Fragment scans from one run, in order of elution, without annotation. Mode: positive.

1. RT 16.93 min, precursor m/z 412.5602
126.104 9
162.039 11
163.157 10
190.018 34
191.075 11
217.111 9
233.001 8
238.175 10
280.215 23
281.180 8
283.128 28
284.082 24
284.240 10
289.079 16
290.051 15
296.333 22
297.370 9
306.307 16
308.316 100
309.275 27
324.241 8
325.355 8
336.264 19
337.285 12
348.265 10
354.323 21
355.374 6
364.302 26
366.358 42
368.370 7
382.351 10
391.162 12
391.736 6
393.284 20
394.337 20
395.359 11

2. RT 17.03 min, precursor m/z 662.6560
218.093 6
236.102 2
322.031 2
336.133 61
337.146 15
338.102 3
354.204 7
449.232 24
450.227 8
549.238 100
550.217 30
551.240 7
607.299 4

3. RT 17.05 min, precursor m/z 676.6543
218.103 9
232.159 4
336.152 68
337.151 19
338.123 3
350.197 38
351.170 10
352.159 4
354.176 8
368.132 3
449.206 12
450.244 2
463.285 28
464.308 7
465.123 5
482.256 2
549.239 42
550.245 16
563.263 100
564.242 37
565.329 9
657.522 2

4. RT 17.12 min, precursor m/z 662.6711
218.131 10
236.147 4
336.158 58
337.149 13
338.193 2
354.165 9
355.151 3
449.246 31
450.259 8
549.247 100
550.234 37
551.236 7

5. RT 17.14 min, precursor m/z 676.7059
218.083 5
232.110 6
236.110 4
336.155 67
337.169 12
338.148 4
350.164 29
351.154 8
352.141 4
354.202 5
368.234 3
373.211 3
449.221 8
450.220 5
463.225 23
464.229 6
465.206 3
549.251 44
550.223 15
551.266 5
563.255 100
564.271 38
565.238 8

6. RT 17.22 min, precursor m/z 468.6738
296.243 4
308.360 9
309.207 2
336.367 2
338.354 5
350.279 3
366.331 4
368.377 12
369.431 2
380.355 100
381.321 26
382.343 7
410.383 5
438.396 3

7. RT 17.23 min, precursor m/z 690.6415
218.134 5
232.087 8
233.093 3
250.106 4
336.145 30
337.150 6
350.166 75
351.185 19
352.248 3
354.095 4
368.187 7
463.230 30
464.226 5
477.246 13
478.238 4
479.183 3
563.235 100
564.281 34
565.212 8
577.230 54
578.269 19
579.238 4
680.553 3

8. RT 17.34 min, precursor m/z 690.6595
210.141 2
218.095 4
232.171 9
313.206 8
314.305 2
336.178 31
337.176 5
350.170 60
351.179 18
352.199 3
354.087 2
355.036 2
368.166 9
369.232 3
394.396 2
463.274 27
464.217 7
477.236 12
478.228 6
487.336 2
563.239 100
564.262 34
565.290 5
577.266 57
578.229 20
579.251 6
646.330 3
672.835 2
688.979 4

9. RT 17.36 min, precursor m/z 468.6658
171.030 5
189.018 5
280.997 8
283.175 10
296.264 6
299.160 6
300.733 5
311.117 8
324.341 5
325.212 5
329.207 5
331.241 6
334.157 8
335.114 5
337.185 6
338.243 6
339.114 14
343.183 5
355.070 20
368.195 5
380.361 100
381.325 23
382.359 5
384.209 5
385.116 5
395.329 6
400.221 5
407.289 6
410.293 8
425.233 5
433.286 8
437.229 5
449.198 8
450.310 7
451.236 15
451.506 6

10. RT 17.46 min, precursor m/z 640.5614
196.093 100
197.092 10
214.127 71
215.090 5
233.100 5
314.172 4
316.116 4
325.116 9
341.213 4
358.092 29
359.145 12
368.149 7
386.112 7
390.991 4
427.243 24
428.152 4
445.112 4
460.344 29
461.281 15
464.461 4
478.316 28
479.347 5
483.252 4
507.362 6
521.330 9
527.214 39
528.188 12
580.455 8
585.174 4
612.327 14
613.270 7
622.359 15
623.211 4
636.391 5
637.371 4
638.448 28

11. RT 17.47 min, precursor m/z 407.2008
127.041 22
128.076 7
145.039 100
211.930 7
248.098 7
259.224 10
285.286 7
296.116 7
308.116 7
382.277 13
385.694 7
397.693 8

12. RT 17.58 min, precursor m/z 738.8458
259.220 21
260.203 4
276.306 51
277.252 8
294.308 4
300.278 12
340.300 5
342.249 3
378.438 2
396.297 5
558.485 100
559.509 39
560.482 20
561.651 9
576.419 40
577.434 20
696.202 3
704.273 3
715.564 4
718.561 3
719.482 5
720.488 3
721.990 2
723.301 2
725.602 3
726.438 2
736.701 4
737.326 4

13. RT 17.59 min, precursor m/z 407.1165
127.025 63
145.020 100
236.967 21
254.241 20
260.248 25
295.693 32
306.785 23
307.179 22
309.154 19
340.956 19
363.177 25
364.131 33
365.079 26
367.053 20
372.668 20
382.047 33
382.665 20
383.200 35
384.114 29
384.801 31
386.106 31
387.684 22
391.335 30
394.399 20
397.148 20
398.697 27
399.915 22
400.386 21
400.983 39
405.096 31

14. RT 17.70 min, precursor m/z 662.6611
218.129 7
336.151 56
337.149 15
338.188 3
354.140 7
449.216 28
450.231 8
467.208 3
549.234 100
550.229 33
551.279 13
552.207 2
607.261 14
608.277 3

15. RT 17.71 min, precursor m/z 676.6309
196.116 4
218.095 8
232.143 5
236.120 2
336.163 61
337.136 14
338.158 2
350.181 30
351.166 9
352.120 4
353.248 2
354.214 9
368.147 6
449.229 12
450.258 4
463.253 20
464.260 4
481.365 3
549.220 42
550.249 17
551.243 5
563.236 100
564.251 30
565.231 8

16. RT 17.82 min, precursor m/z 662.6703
218.104 6
236.145 2
336.150 45
337.186 15
338.182 2
354.147 7
449.238 24
450.288 7
451.204 2
495.164 3
549.271 100
550.252 23
551.245 12
552.229 3
607.284 19
608.291 3

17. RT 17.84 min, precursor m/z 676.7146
218.098 4
219.061 2
232.136 3
236.172 3
250.115 2
336.157 60
337.152 13
350.149 27
351.186 5
354.139 8
368.154 4
449.241 14
450.191 4
463.262 20
464.280 7
465.191 3
467.202 2
549.259 48
550.229 15
551.248 2
563.252 100
564.253 36
565.283 6
658.338 3

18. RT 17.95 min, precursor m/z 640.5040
186.155 2
187.060 2
196.126 100
197.158 15
214.103 55
215.135 6
268.052 3
314.142 3
399.216 4
427.215 31
428.241 4
429.254 3
445.141 4
522.287 2
527.245 34
528.289 10
612.253 18
613.256 8
620.645 3
623.530 2

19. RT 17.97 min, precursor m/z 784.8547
316.178 14
503.201 9
504.290 10
568.928 11
584.181 12
613.428 14
616.460 9
629.272 12
656.335 16
683.618 9
686.209 11
694.084 9
712.678 10
714.878 10
725.460 12
735.250 11
738.227 21
739.242 10
742.385 12
755.147 10
757.443 10
762.611 20
764.324 23
765.010 11
765.527 17
766.090 28
766.375 17
766.586 23
770.235 19
776.585 14
776.848 40
778.568 100
779.541 82
781.480 13
782.293 30
782.617 20

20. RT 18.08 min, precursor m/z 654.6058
186.090 4
196.101 91
197.148 9
200.180 3
210.156 100
211.134 12
214.081 44
215.077 4
228.144 25
229.080 3
314.157 5
341.305 5
427.243 14
428.195 3
441.222 32
442.052 2
442.245 6
444.905 3
445.168 5
459.054 6
527.261 19
528.225 7
541.235 33
542.248 12
543.267 3
552.671 3
553.895 3
615.959 3
626.314 23
627.239 11
631.844 3
635.813 6
638.284 3
648.749 4
649.315 6
650.316 4

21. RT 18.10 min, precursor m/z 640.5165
186.083 4
196.139 100
197.118 9
210.074 2
214.111 63
215.112 4
268.153 3
314.202 8
427.243 20
428.267 8
445.206 7
527.223 34
527.990 2
528.275 5
612.258 21
613.290 7

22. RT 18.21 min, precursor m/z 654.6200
186.161 5
196.125 100
197.135 10
200.119 4
210.130 99
211.115 17
214.092 48
228.145 31
229.120 5
282.206 4
314.122 6
328.099 5
427.265 11
428.239 6
441.251 44
442.250 10
445.119 4
458.901 4
483.055 4
527.287 22
528.257 14
540.749 5
541.250 27
542.264 16
552.669 43
553.711 24
554.692 7
573.551 6
609.501 5
610.679 5
626.276 27
627.394 8
637.254 4
640.260 4
640.884 4
652.622 5

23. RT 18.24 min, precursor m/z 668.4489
196.110 26
200.045 5
210.119 100
211.161 16
214.150 14
228.112 20
229.223 6
328.157 5
430.170 16
441.248 20
455.171 7
459.119 8
505.164 5
541.272 28
542.250 5
555.344 9
556.372 7
567.368 16
567.710 16
568.726 8
569.255 6
569.664 66
570.540 7
589.866 4
594.522 4
623.674 5
637.741 5
638.482 5
639.414 4
640.296 11
641.204 6
654.325 7
658.642 5
662.214 12
662.419 5
663.358 13

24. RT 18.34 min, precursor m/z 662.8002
218.116 4
236.115 2
336.170 56
337.175 16
354.160 7
449.235 17
450.270 6
467.234 3
495.254 6
549.277 100
550.274 29
551.278 24
552.290 8
571.831 2
607.317 37
608.339 9
619.324 2
638.440 2
647.396 7
648.354 2
654.333 2
655.349 2

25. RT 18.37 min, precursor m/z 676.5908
218.118 5
232.145 5
236.081 4
336.169 59
337.150 13
338.099 2
350.189 35
351.142 5
352.174 3
354.112 12
355.093 2
361.926 2
368.163 5
449.232 14
450.256 3
463.262 23
464.206 8
465.247 3
549.247 47
550.195 9
551.182 4
563.249 100
564.245 34
565.236 8
578.581 3
644.992 3
657.548 2
668.260 4

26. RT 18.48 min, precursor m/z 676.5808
218.093 9
232.105 4
336.159 58
337.152 15
350.142 33
351.153 9
352.052 6
354.164 8
368.225 3
369.164 2
449.264 11
450.205 4
463.229 20
464.250 11
465.131 3
481.165 2
549.262 58
550.264 17
551.287 3
563.274 100
564.253 40
565.252 8
629.427 2
647.214 2
654.357 2
660.610 3
663.191 2
668.353 3

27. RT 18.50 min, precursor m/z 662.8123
218.056 4
236.129 3
336.149 47
337.150 18
338.165 6
354.155 11
355.203 3
449.240 22
450.253 14
467.241 3
495.258 7
496.221 2
549.270 100
550.266 36
551.239 39
552.288 9
587.553 2
607.325 45
608.306 13
630.747 2
635.557 2
647.322 9
648.258 4
654.321 3
655.378 3

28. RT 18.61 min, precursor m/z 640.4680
186.075 5
196.134 100
197.117 7
210.102 2
214.137 36
215.134 7
310.137 4
314.164 4
427.216 29
428.240 7
444.709 3
444.906 3
445.184 3
527.254 34
528.167 3
539.547 2
542.618 3
559.067 2
589.926 4
594.794 3
612.245 14
613.186 7
615.907 2
619.295 2

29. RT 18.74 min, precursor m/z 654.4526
196.111 79
197.109 8
210.133 100
211.152 8
214.110 45
228.155 29
314.090 8
328.267 4
399.167 4
427.248 13
441.222 29
442.323 5
445.125 6
527.256 16
528.249 4
541.227 39
542.254 17
552.716 28
553.727 29
554.651 13
555.609 5
573.951 4
580.006 4
593.580 5
606.578 6
608.612 5
608.859 4
622.632 5
626.318 25
627.168 10
631.585 5
635.073 5
636.360 8
637.673 5
638.299 6
639.623 4

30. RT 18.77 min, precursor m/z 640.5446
186.130 6
196.124 100
197.123 15
210.207 2
214.111 53
215.166 3
268.229 3
314.169 5
399.176 3
427.225 25
428.229 10
445.087 6
445.237 3
527.253 39
528.323 10
540.464 3
542.684 5
566.506 3
580.306 3
592.578 3
595.716 3
612.246 17
613.229 6
615.113 2
620.956 4
622.221 4

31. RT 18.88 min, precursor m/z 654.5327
186.159 6
196.168 74
197.158 8
200.122 5
210.151 100
211.162 9
214.127 70
228.099 31
229.179 6
245.094 4
413.156 5
427.132 10
440.169 4
441.216 39
445.229 10
458.832 5
513.196 5
527.235 26
541.244 36
542.151 8
552.725 27
553.662 18
554.754 5
555.540 4
605.922 7
606.623 6
606.950 6
607.537 4
608.610 5
611.994 5
625.845 4
626.324 19
626.955 5
627.352 10
636.099 6
644.749 6

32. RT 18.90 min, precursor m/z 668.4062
196.127 23
200.127 10
210.156 100
211.131 15
214.163 21
215.144 8
228.145 40
229.080 8
441.197 27
455.267 9
541.237 21
542.294 22
555.225 15
566.829 8
567.636 23
568.714 8
569.627 50
570.575 14
588.928 6
590.581 12
591.341 6
593.192 6
603.806 6
608.617 7
610.281 8
621.684 6
622.611 6
623.137 6
635.258 7
638.724 7
640.198 12
641.134 9
649.109 5
651.604 6
657.791 6
661.735 7

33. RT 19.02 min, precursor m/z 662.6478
218.055 4
254.123 2
266.054 2
336.172 54
337.167 10
338.072 2
354.128 7
449.203 24
450.212 7
495.253 17
496.194 2
549.250 100
550.282 31
551.291 66
552.239 9
564.690 2
591.231 3
599.456 2
602.194 3
607.267 82
608.330 10
614.742 3
639.772 3
640.217 3
642.941 3
644.199 2
645.292 2
647.334 18
648.337 5
654.299 5
660.443 2

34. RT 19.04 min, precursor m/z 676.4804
218.153 11
232.099 11
236.151 5
336.126 80
337.123 10
350.165 46
351.238 9
352.098 4
354.140 7
368.198 8
431.448 6
449.225 11
450.295 5
463.222 26
464.210 11
465.202 6
549.248 52
550.219 31
563.247 100
564.311 42
565.213 15
587.526 6
589.130 9
598.105 4
614.730 4
627.366 5
627.875 5
628.653 9
629.736 9
630.560 5
631.812 5
652.260 4
652.882 5
654.537 5
658.346 5
668.365 9

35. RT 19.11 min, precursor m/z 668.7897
186.073 7
196.120 30
197.025 4
200.087 2
210.106 100
210.833 5
211.137 15
212.060 5
214.108 19
228.114 37
229.115 4
328.147 3
377.302 2
441.031 7
441.206 10
442.272 5
455.067 2
455.339 4
457.244 6
473.035 5
531.178 3
541.288 21
542.254 13
543.312 6
555.291 14
570.523 3
591.366 3
621.288 2
625.664 3
640.284 9
642.155 2
648.721 2
650.147 3
652.305 4
654.192 8

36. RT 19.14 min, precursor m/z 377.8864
128.137 8
131.129 10
135.134 7
141.037 6
142.078 9
143.175 7
145.031 9
155.162 12
157.067 41
158.122 12
159.086 67
160.134 9
171.097 100
183.117 7
185.074 25
187.137 8
197.092 48
198.019 9
199.112 17
217.036 6
223.166 7
225.148 14
239.134 18
251.106 39
252.104 8
253.121 50
267.103 7
281.211 8
293.229 8
295.240 24
305.241 7
307.155 8
309.213 22
356.678 8
358.134 9
359.192 10

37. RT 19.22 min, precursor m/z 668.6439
186.089 4
196.064 22
197.089 6
200.169 7
210.158 100
211.112 16
214.133 19
228.087 46
229.124 6
340.995 4
427.780 6
428.948 4
441.197 34
442.186 4
455.067 5
455.331 12
456.254 4
459.148 6
472.828 8
473.122 7
541.233 29
542.173 5
555.332 9
556.149 5
570.503 5
603.929 4
604.647 3
605.308 5
611.371 4
640.271 13
641.404 10
648.522 4
651.466 4
654.189 4
655.193 5
665.835 5

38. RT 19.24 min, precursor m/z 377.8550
123.153 10
133.068 16
142.055 11
145.175 21
149.129 28
154.989 18
157.089 89
158.138 13
159.129 94
160.174 14
171.052 100
172.070 15
173.173 25
185.109 39
195.115 18
197.129 33
199.115 32
210.084 13
211.137 25
223.076 23
225.155 30
240.985 13
250.062 11
251.132 52
253.121 61
254.194 12
264.703 11
281.223 12
293.137 18
295.150 46
309.233 46
311.201 14
323.258 11
351.199 13
358.715 13
361.335 10

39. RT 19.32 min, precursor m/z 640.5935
186.068 9
196.119 100
197.163 17
210.160 3
214.084 52
215.119 6
313.873 3
398.990 7
427.212 21
444.957 4
445.203 2
526.841 3
527.242 35
528.217 12
612.277 23
613.327 7
614.329 3
622.176 3

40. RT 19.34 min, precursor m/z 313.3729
101.116 9
103.140 28
107.111 15
109.056 57
111.114 6
121.115 10
122.084 14
123.121 65
135.084 12
137.089 35
149.161 69
151.036 7
154.022 11
157.052 7
162.990 12
165.022 19
171.116 21
173.084 11
187.218 7
221.116 41
239.023 33
241.898 8
255.022 7
257.222 100
258.092 10
267.240 6
269.115 16
271.773 16
273.960 6
285.834 13
287.055 26
291.861 16
294.803 20
295.154 20
295.773 30
297.178 12

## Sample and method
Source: Fungi
Instrument: amaZon X
Preparation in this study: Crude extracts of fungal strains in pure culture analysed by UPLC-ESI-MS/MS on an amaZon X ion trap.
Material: crude extract of pure fungal culture
Setting: root endosphere isolate
Method: UPLC-ESI-MS/MS, amaZon X
Data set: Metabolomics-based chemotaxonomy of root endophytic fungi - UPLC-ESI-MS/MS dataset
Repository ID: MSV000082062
